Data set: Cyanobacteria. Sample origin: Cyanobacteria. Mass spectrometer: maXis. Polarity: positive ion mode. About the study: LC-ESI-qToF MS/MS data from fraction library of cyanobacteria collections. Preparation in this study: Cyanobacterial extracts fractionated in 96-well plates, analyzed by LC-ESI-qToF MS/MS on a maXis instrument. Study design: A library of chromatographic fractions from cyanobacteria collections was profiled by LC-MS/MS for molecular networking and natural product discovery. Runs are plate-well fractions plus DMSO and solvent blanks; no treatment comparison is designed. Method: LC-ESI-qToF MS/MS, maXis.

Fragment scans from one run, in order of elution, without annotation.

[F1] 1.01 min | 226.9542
Product m/z & Relative \\
143.959 & 100 \\
145.954 & 39 \\
140.996 & 31 \\
184.983 & 26 \\
114.957 & 22 \\
186.983 & 22 \\
158.962 & 17 \\
116.954 & 16 \\
142.993 & 15 \\
129.956 & 13 \\
225.107 & 13 \\
117.961 & 13 \\
142.958 & 11 \\
126.967 & 11 \\

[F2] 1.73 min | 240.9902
Product m/z & Relative \\
162.972 & 100 \\
180.984 & 12 \\
163.984 & 12 \\
168.932 & 8 \\
126.024 & 8 \\
202.948 & 8 \\
221.150 & 7 \\
169.945 & 7 \\
202.047 & 7 \\
180.928 & 7 \\
194.126 & 7 \\
211.129 & 7 \\
133.080 & 6 \\
176.031 & 6 \\

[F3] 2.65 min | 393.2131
Product m/z & Relative \\
149.020 & 100 \\
150.022 & 39 \\
390.244 & 32 \\
285.935 & 26 \\
251.144 & 26 \\
311.182 & 25 \\
377.222 & 23 \\
222.012 & 23 \\
233.877 & 21 \\
182.968 & 20 \\
337.251 & 20 \\
256.927 & 20 \\
318.275 & 20 \\
350.087 & 19 \\

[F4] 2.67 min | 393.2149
Product m/z & Relative \\
149.020 & 100 \\
150.028 & 75 \\
340.886 & 44 \\
221.120 & 41 \\
332.088 & 41 \\
269.937 & 39 \\
290.958 & 39 \\
129.072 & 38 \\
317.145 & 38 \\
356.397 & 38 \\
331.057 & 37 \\
359.428 & 37 \\
198.106 & 36 \\
292.968 & 34 \\

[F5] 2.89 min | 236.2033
Product m/z & Relative \\
130.157 & 100 \\
107.048 & 49 \\
131.159 & 31 \\
112.017 & 20 \\
191.143 & 18 \\
178.946 & 18 \\
147.012 & 18 \\
215.057 & 18 \\
105.071 & 17 \\
183.025 & 17 \\
109.025 & 17 \\
137.024 & 17 \\
95.089 & 17 \\
190.054 & 17 \\

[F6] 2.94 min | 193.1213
Product m/z & Relative \\
193.120 & 100 \\
140.038 & 7 \\
125.090 & 7 \\
160.070 & 6 \\
160.050 & 6 \\
168.043 & 6 \\
151.028 & 6 \\
152.077 & 6 \\
139.049 & 6 \\
177.033 & 6 \\
179.955 & 6 \\
147.081 & 6 \\
165.072 & 6 \\
124.992 & 6 \\

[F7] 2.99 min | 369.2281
Product m/z & Relative \\
369.224 & 100 \\
367.171 & 18 \\
163.048 & 16 \\
367.230 & 16 \\
133.892 & 12 \\
276.078 & 11 \\
321.128 & 11 \\
164.132 & 11 \\
230.140 & 11 \\
347.026 & 11 \\
198.129 & 10 \\
241.075 & 10 \\
350.169 & 10 \\
187.160 & 10 \\

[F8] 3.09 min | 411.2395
Product m/z & Relative \\
411.234 & 100 \\
365.189 & 34 \\
409.219 & 28 \\
335.177 & 13 \\
223.092 & 12 \\
193.126 & 11 \\
223.132 & 10 \\
224.134 & 10 \\
205.117 & 9 \\
193.087 & 9 \\
153.048 & 8 \\
236.135 & 8 \\
374.206 & 8 \\
376.213 & 8 \\

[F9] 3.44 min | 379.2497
Product m/z & Relative \\
379.244 & 100 \\
377.227 & 11 \\
377.158 & 6 \\
301.138 & 5 \\
302.156 & 5 \\
356.149 & 5 \\
107.055 & 4 \\
271.208 & 4 \\
113.102 & 4 \\
121.102 & 4 \\
164.116 & 4 \\
258.083 & 4 \\
233.121 & 4 \\
151.113 & 4 \\

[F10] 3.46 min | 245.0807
Product m/z & Relative \\
245.079 & 100 \\
203.100 & 24 \\
215.083 & 13 \\
140.144 & 12 \\
205.111 & 12 \\
206.076 & 10 \\
169.048 & 10 \\
217.117 & 10 \\
190.090 & 9 \\
204.111 & 9 \\
159.989 & 9 \\
201.081 & 9 \\
160.052 & 9 \\
203.172 & 9 \\

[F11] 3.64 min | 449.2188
Product m/z & Relative \\
291.117 & 100 \\
179.066 & 77 \\
403.170 & 59 \\
317.133 & 58 \\
415.204 & 56 \\
416.206 & 47 \\
449.213 & 44 \\
219.098 & 39 \\
167.066 & 32 \\
233.112 & 31 \\
292.123 & 31 \\
259.130 & 29 \\
293.134 & 27 \\
345.164 & 27 \\

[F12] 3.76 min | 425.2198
Product m/z & Relative \\
235.128 & 100 \\
391.205 & 93 \\
307.153 & 38 \\
321.165 & 33 \\
249.146 & 30 \\
373.197 & 27 \\
375.214 & 26 \\
236.134 & 23 \\
277.137 & 19 \\
223.130 & 19 \\
392.212 & 18 \\
345.165 & 18 \\
250.155 & 16 \\
422.209 & 15 \\

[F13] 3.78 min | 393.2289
Product m/z & Relative \\
347.177 & 100 \\
205.080 & 98 \\
235.128 & 94 \\
391.204 & 76 \\
234.156 & 52 \\
349.197 & 51 \\
306.176 & 45 \\
309.168 & 33 \\
275.158 & 32 \\
149.023 & 31 \\
194.129 & 26 \\
375.212 & 26 \\
223.125 & 26 \\
348.181 & 25 \\

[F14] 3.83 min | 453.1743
Product m/z & Relative \\
318.141 & 100 \\
222.111 & 99 \\
415.221 & 86 \\
373.198 & 85 \\
179.063 & 83 \\
347.174 & 83 \\
449.213 & 78 \\
451.170 & 73 \\
451.223 & 72 \\
181.086 & 69 \\
187.032 & 69 \\
416.215 & 67 \\
275.132 & 66 \\
291.156 & 66 \\

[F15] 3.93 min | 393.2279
Product m/z & Relative \\
393.223 & 100 \\
391.204 & 25 \\
375.214 & 20 \\
249.149 & 20 \\
193.081 & 17 \\
149.024 & 14 \\
259.127 & 13 \\
347.184 & 12 \\
225.010 & 11 \\
205.079 & 11 \\
252.123 & 11 \\
289.169 & 11 \\
305.176 & 10 \\
122.070 & 10 \\

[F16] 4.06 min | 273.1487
Product m/z & Relative \\
227.154 & 100 \\
187.106 & 87 \\
182.063 & 72 \\
161.101 & 68 \\
196.967 & 67 \\
107.086 & 66 \\
173.133 & 65 \\
271.124 & 65 \\
135.122 & 62 \\
237.151 & 62 \\
117.078 & 61 \\
130.071 & 60 \\
159.118 & 60 \\
193.970 & 59 \\

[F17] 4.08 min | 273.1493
Product m/z & Relative \\
273.146 & 100 \\
107.086 & 23 \\
235.131 & 18 \\
230.155 & 17 \\
185.133 & 15 \\
213.036 & 15 \\
227.141 & 14 \\
247.086 & 11 \\
248.079 & 11 \\
175.071 & 11 \\
184.128 & 11 \\
129.068 & 10 \\
177.031 & 10 \\
255.189 & 10 \\

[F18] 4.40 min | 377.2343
Product m/z & Relative \\
235.130 & 100 \\
375.207 & 33 \\
359.212 & 26 \\
331.184 & 23 \\
290.187 & 19 \\
193.080 & 18 \\
236.137 & 17 \\
289.176 & 16 \\
359.138 & 16 \\
219.150 & 14 \\
171.060 & 13 \\
360.219 & 13 \\
233.120 & 12 \\
109.104 & 12 \\

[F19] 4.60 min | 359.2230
Product m/z & Relative \\
359.220 & 100 \\
357.202 & 17 \\
235.075 & 9 \\
105.033 & 8 \\
357.262 & 7 \\
288.927 & 7 \\
324.147 & 6 \\
271.077 & 6 \\
247.024 & 5 \\
339.166 & 5 \\
317.109 & 5 \\
351.706 & 5 \\
249.115 & 5 \\
215.057 & 5 \\

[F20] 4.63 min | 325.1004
Product m/z & Relative \\
245.114 & 100 \\
246.118 & 15 \\
247.119 & 13 \\
323.053 & 12 \\
105.033 & 8 \\
305.249 & 8 \\
124.154 & 8 \\
139.077 & 8 \\
279.233 & 8 \\
201.188 & 8 \\
295.122 & 7 \\
87.020 & 7 \\
198.953 & 7 \\
279.184 & 7 \\

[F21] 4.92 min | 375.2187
Product m/z & Relative \\
235.129 & 100 \\
375.214 & 60 \\
288.166 & 22 \\
236.133 & 18 \\
290.182 & 10 \\
187.070 & 9 \\
373.196 & 8 \\
358.211 & 7 \\
331.187 & 7 \\
287.128 & 7 \\
329.171 & 7 \\
195.096 & 6 \\
301.180 & 6 \\
193.084 & 6 \\

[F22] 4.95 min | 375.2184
Product m/z & Relative \\
235.131 & 100 \\
375.214 & 60 \\
288.168 & 25 \\
187.071 & 11 \\
357.198 & 10 \\
236.133 & 10 \\
329.174 & 10 \\
234.156 & 9 \\
289.177 & 8 \\
359.213 & 8 \\
373.200 & 8 \\
237.136 & 7 \\
275.162 & 7 \\
180.110 & 7 \\

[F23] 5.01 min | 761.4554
Product m/z & Relative \\
393.224 & 100 \\
235.129 & 56 \\
289.173 & 28 \\
347.183 & 22 \\
375.211 & 16 \\
394.220 & 16 \\
321.164 & 15 \\
236.137 & 13 \\
761.445 & 12 \\
395.230 & 9 \\
377.246 & 9 \\
201.129 & 8 \\
119.084 & 8 \\
391.192 & 8 \\

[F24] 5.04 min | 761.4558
Product m/z & Relative \\
393.223 & 100 \\
235.127 & 43 \\
394.226 & 31 \\
347.183 & 27 \\
289.170 & 19 \\
359.210 & 18 \\
375.213 & 17 \\
761.454 & 12 \\
236.133 & 11 \\
221.108 & 10 \\
391.203 & 10 \\
275.163 & 9 \\
151.077 & 9 \\
246.157 & 9 \\

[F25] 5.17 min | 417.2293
Product m/z & Relative \\
371.180 & 100 \\
219.097 & 69 \\
259.129 & 66 \\
245.114 & 44 \\
417.224 & 41 \\
179.067 & 39 \\
313.177 & 34 \\
220.101 & 30 \\
199.071 & 22 \\
383.217 & 17 \\
167.066 & 15 \\
285.144 & 14 \\
199.108 & 12 \\
246.119 & 12 \\

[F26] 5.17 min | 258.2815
Product m/z & Relative \\
258.278 & 100 \\
189.160 & 9 \\
107.083 & 8 \\
115.081 & 7 \\
188.095 & 7 \\
227.229 & 7 \\
220.136 & 7 \\
225.161 & 6 \\
256.305 & 6 \\
111.119 & 6 \\
155.106 & 6 \\
187.928 & 6 \\
189.057 & 6 \\
219.139 & 6 \\

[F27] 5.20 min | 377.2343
Product m/z & Relative \\
377.230 & 100 \\
235.129 & 45 \\
275.161 & 39 \\
290.184 & 28 \\
375.213 & 20 \\
360.226 & 20 \\
359.219 & 19 \\
288.171 & 13 \\
331.190 & 10 \\
291.190 & 10 \\
236.132 & 9 \\
273.185 & 8 \\
203.098 & 8 \\
357.211 & 8 \\

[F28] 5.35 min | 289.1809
Product m/z & Relative \\
287.317 & 100 \\
165.074 & 61 \\
269.160 & 58 \\
215.107 & 54 \\
238.087 & 52 \\
244.179 & 52 \\
186.035 & 50 \\
149.092 & 49 \\
242.121 & 48 \\
98.098 & 47 \\
255.176 & 47 \\
273.211 & 47 \\
227.175 & 45 \\
171.115 & 44 \\

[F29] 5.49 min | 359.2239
Product m/z & Relative \\
357.203 & 100 \\
341.214 & 40 \\
295.164 & 24 \\
145.098 & 22 \\
357.157 & 20 \\
313.171 & 19 \\
231.096 & 19 \\
169.101 & 19 \\
143.069 & 18 \\
279.186 & 18 \\
197.127 & 17 \\
137.059 & 16 \\
137.098 & 16 \\
249.128 & 16 \\

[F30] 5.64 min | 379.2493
Product m/z & Relative \\
235.128 & 100 \\
250.153 & 57 \\
291.156 & 37 \\
377.227 & 24 \\
361.229 & 22 \\
359.213 & 19 \\
275.154 & 16 \\
223.131 & 15 \\
154.075 & 15 \\
194.125 & 15 \\
315.176 & 15 \\
377.297 & 14 \\
292.155 & 14 \\
344.224 & 14 \\
